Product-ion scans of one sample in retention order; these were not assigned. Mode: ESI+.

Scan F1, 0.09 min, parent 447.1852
top [>60%] at m/z 155.070.
high [25-60%] at m/z 447.187, 173.081, 111.044.
mid [5-25%] at m/z 231.089, 217.111, 215.094, 171.067, 169.052, 129.056, 127.076, 103.040, 83.050.
low [<5%] at m/z 275.116, 218.112, 125.024, 99.045, 91.058.

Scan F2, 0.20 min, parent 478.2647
top [>60%] at m/z 478.264, 433.207, 155.070.
high [25-60%] at m/z 434.211.
mid [5-25%] at m/z 389.188, 217.110, 173.083, 156.076, 111.045.
low [<5%] at m/z 416.442, 385.255, 344.059, 339.779, 314.833, 91.062, 85.944, 83.050.

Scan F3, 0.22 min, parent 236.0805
top [>60%] at m/z 213.923.
high [25-60%] at m/z 236.080, 201.923, 155.070.
mid [5-25%] at m/z 231.933, 219.933, 214.926, 214.089, 203.939, 193.100, 185.931, 183.912, 173.083, 169.933, 163.030, 111.046, 90.978.
low [<5%] at m/z 217.110.

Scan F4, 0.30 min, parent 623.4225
top [>60%] at m/z 289.212, 158.118.
mid [5-25%] at m/z 290.215, 159.121, 114.092.
low [<5%] at m/z 291.217, 115.095.

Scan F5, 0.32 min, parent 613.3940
top [>60%] at m/z 289.212, 158.117.
high [25-60%] at m/z 114.092.
mid [5-25%] at m/z 290.215, 159.121.
low [<5%] at m/z 115.095.

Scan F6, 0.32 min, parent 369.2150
top [>60%] at m/z 238.120, 176.128.
high [25-60%] at m/z 289.212, 240.117, 158.117.
mid [5-25%] at m/z 369.215, 239.124, 202.144, 194.094, 177.132, 114.092.
low [<5%] at m/z 290.215, 203.147, 196.091, 159.121, 132.102, 107.026, 100.076.

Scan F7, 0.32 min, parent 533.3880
top [>60%] at m/z 289.212, 114.092.
high [25-60%] at m/z 245.186, 158.118.
mid [5-25%] at m/z 290.215, 246.189, 159.121, 115.095.
low [<5%] at m/z 176.128.

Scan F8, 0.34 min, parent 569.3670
top [>60%] at m/z 289.212, 158.118, 114.092.
mid [5-25%] at m/z 290.215, 245.186, 159.121, 115.095.
low [<5%] at m/z 246.189, 176.128, 167.122.

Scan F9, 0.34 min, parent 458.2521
top [>60%] at m/z 458.253, 327.158, 289.212, 158.118.
high [25-60%] at m/z 202.144, 176.128, 114.092.
mid [5-25%] at m/z 328.162, 290.215, 203.147, 159.121, 132.102, 126.022.
low [<5%] at m/z 329.156, 283.132, 177.131, 152.037, 115.095.

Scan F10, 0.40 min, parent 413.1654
top [>60%] at m/z 284.068, 282.070.
high [25-60%] at m/z 289.212, 158.118, 114.092.
mid [5-25%] at m/z 413.165, 333.238, 283.073, 282.151, 282.040, 240.042, 238.120, 238.043, 167.125, 106.949.
low [<5%] at m/z 316.264, 202.147, 176.130.

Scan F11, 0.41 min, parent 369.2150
top [>60%] at m/z 238.120, 176.128.
high [25-60%] at m/z 289.212, 158.117.
mid [5-25%] at m/z 369.215, 240.117, 239.124, 202.144, 194.094, 177.132, 114.092.
low [<5%] at m/z 290.215, 203.147, 196.091, 159.121, 153.107, 132.102, 107.026.

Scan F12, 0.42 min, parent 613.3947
top [>60%] at m/z 289.212, 158.118.
high [25-60%] at m/z 114.092.
mid [5-25%] at m/z 290.215, 231.043, 159.121.
low [<5%] at m/z 355.073, 235.020, 177.033, 130.050, 115.095.

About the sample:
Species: Homo sapiens
MS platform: Q Exactive
Preparation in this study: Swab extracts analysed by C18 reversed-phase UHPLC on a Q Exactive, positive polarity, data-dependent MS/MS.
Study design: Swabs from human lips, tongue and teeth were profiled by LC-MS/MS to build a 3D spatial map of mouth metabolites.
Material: mouth swab
Method: C18 RP-UHPLC, Q Exactive, positive mode
Data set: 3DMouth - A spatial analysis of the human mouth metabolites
